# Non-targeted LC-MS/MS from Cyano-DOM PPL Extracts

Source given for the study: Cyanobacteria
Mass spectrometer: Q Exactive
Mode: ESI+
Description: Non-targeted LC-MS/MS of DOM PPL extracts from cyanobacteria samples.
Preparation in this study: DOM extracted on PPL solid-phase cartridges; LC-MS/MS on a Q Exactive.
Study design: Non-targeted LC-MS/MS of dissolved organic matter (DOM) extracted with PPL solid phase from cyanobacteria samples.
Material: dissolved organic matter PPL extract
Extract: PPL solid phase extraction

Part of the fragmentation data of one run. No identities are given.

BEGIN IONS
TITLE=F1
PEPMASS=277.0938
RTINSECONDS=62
55.9346 2
114.0664 100
179.8801 4
180.8881 7
197.8907 30
215.9017 20
235.8700 7
253.8809 56
277.0914 5
END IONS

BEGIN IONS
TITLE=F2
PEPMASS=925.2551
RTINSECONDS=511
116.0531 61
118.0487 2
128.1434 22
172.1154 100
173.1188 4
174.1109 4
204.0872 2
313.9997 4
332.0108 5
515.0798 13
516.0825 3
517.0794 56
END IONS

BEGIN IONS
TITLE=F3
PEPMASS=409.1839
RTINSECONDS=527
55.0545 4
57.0701 42
59.9904 15
89.0421 5
116.0530 75
128.1434 2
172.1153 100
204.0875 23
END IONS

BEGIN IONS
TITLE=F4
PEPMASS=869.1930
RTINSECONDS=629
72.0808 2
88.0217 4
116.0531 81
118.0489 3
128.1434 20
172.1154 100
173.1190 3
174.1107 3
204.0878 2
314.0001 3
332.0107 4
459.0172 6
461.0165 23
515.0806 9
517.0793 40
END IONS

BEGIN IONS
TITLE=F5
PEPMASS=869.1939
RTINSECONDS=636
72.0808 4
74.0965 2
88.0218 4
116.0531 78
118.0489 4
128.1435 22
172.1154 100
173.1189 3
174.1110 5
204.0883 3
257.9372 2
275.9479 2
314.0006 3
330.0105 2
332.0113 4
459.0186 6
461.0167 24
515.0795 7
517.0792 36
END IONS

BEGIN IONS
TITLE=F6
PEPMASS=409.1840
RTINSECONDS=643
55.0546 4
57.0701 43
59.9905 15
74.0965 2
89.0420 4
116.0531 76
128.1437 2
172.1154 100
204.0876 22
END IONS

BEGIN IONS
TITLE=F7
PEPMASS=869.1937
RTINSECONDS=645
72.0808 3
74.0964 2
88.0217 4
116.0531 81
118.0487 3
128.1435 23
172.1154 100
173.1194 3
174.1109 4
314.0000 3
332.0108 3
459.0184 5
461.0172 24
515.0806 8
516.0826 2
517.0794 42
END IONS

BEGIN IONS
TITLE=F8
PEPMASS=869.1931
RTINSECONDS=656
72.0809 3
74.0965 3
88.0218 4
116.0531 79
118.0490 4
128.1435 22
130.1591 2
172.1154 100
173.1190 3
174.1110 4
275.9472 2
314.0006 3
332.0118 5
459.0182 6
461.0172 24
515.0809 8
516.0800 2
517.0797 38
END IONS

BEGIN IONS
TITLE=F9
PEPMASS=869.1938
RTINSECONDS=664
72.0808 3
74.0964 3
88.0217 4
116.0531 77
118.0488 2
128.1435 20
172.1154 100
173.1193 3
174.1112 4
314.0003 3
332.0110 4
459.0195 5
461.0167 24
515.0806 8
517.0793 39
END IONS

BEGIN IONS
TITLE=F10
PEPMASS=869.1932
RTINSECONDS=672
72.0808 3
74.0964 2
88.0218 4
116.0530 80
118.0490 3
119.0857 2
128.1434 23
172.1154 100
173.1185 3
174.1111 3
204.0886 3
257.9366 2
275.9482 2
313.9983 3
330.0110 2
332.0110 3
459.0182 7
461.0164 28
515.0803 9
517.0794 39
END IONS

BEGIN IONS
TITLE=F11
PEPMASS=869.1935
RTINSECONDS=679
72.0808 3
74.0966 3
88.0218 3
116.0531 75
118.0488 3
119.0858 2
128.1434 21
130.1592 2
172.1154 100
173.1188 3
174.1110 4
204.0876 2
275.9479 2
313.9992 3
332.0108 5
459.0176 6
461.0165 25
515.0790 8
517.0795 39
END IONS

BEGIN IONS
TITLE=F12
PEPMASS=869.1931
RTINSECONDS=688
72.0807 3
74.0965 2
88.0218 5
116.0531 77
118.0488 2
128.1434 22
130.1590 2
172.1154 100
173.1191 3
174.1116 4
204.0872 2
313.9995 3
332.0111 4
459.0169 5
461.0165 23
515.0798 8
517.0791 37
END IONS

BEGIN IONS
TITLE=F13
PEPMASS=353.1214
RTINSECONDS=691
55.0545 5
57.0701 35
59.9904 16
69.0699 2
72.0806 2
81.0699 2
88.0218 16
89.0423 5
95.0857 3
109.1015 3
116.0531 100
128.1435 3
148.0248 9
172.1155 88
204.0876 29
END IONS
